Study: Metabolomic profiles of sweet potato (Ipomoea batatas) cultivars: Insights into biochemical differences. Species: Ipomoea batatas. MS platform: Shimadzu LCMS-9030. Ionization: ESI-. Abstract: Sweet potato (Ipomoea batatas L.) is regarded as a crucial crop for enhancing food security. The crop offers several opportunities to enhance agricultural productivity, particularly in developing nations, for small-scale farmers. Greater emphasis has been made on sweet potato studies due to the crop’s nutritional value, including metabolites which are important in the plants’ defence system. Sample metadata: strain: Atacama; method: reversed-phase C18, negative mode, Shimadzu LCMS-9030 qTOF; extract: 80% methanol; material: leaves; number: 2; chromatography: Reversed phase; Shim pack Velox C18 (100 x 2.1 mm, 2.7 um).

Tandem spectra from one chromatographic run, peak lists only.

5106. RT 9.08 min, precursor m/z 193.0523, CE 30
(133.029,100)

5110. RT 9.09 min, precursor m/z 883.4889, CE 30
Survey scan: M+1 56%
(815.252,8), (815.337,7), (815.500,100)

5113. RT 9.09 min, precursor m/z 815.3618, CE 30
(559.259,100), (815.365,87)

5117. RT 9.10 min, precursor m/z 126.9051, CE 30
(126.904,100)

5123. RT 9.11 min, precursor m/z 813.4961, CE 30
(813.483,100)

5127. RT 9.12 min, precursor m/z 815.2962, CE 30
(225.010,100), (559.260,55)

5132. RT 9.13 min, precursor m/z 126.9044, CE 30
(126.904,100)

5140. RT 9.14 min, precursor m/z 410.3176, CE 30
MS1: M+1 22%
(336.241,11), (410.315,100)

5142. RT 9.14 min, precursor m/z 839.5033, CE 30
(819.562,6), (839.500,100)

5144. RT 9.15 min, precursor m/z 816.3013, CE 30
(130.943,100), (225.010,61)

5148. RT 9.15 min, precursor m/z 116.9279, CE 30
(100.927,100)

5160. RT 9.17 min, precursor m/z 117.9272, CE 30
(100.927,100)

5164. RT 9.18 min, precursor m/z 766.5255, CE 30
(766.521,100)

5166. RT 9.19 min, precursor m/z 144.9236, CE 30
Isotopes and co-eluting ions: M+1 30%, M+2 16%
(100.933,100)

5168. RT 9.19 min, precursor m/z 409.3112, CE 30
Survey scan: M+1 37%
(335.243,2), (409.312,100)

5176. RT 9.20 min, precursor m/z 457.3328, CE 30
(117.033,72), (385.313,25), (457.335,100)

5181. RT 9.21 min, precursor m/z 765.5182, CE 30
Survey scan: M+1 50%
(255.232,16), (277.219,19), (765.522,100)

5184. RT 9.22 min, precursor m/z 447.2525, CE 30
(279.234,100)

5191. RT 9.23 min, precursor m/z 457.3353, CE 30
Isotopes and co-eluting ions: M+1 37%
(117.034,92), (457.334,100)

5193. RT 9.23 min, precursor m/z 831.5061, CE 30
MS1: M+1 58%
(831.507,100)

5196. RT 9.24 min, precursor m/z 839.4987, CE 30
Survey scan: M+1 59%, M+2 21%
(839.501,100)

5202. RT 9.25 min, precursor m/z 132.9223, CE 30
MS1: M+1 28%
(100.933,100)

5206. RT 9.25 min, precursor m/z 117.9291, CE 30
(100.925,100)

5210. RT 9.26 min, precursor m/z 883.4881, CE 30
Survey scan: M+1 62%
(815.500,100)

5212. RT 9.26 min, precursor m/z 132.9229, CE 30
(100.934,100)

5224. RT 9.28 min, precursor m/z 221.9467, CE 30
(101.939,100)

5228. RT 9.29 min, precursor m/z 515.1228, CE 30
(191.056,100)

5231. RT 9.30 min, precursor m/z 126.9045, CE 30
(126.905,100)

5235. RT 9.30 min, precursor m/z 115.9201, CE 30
(115.921,100)

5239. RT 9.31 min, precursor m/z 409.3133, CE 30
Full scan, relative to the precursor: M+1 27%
(335.236,11), (409.312,100)
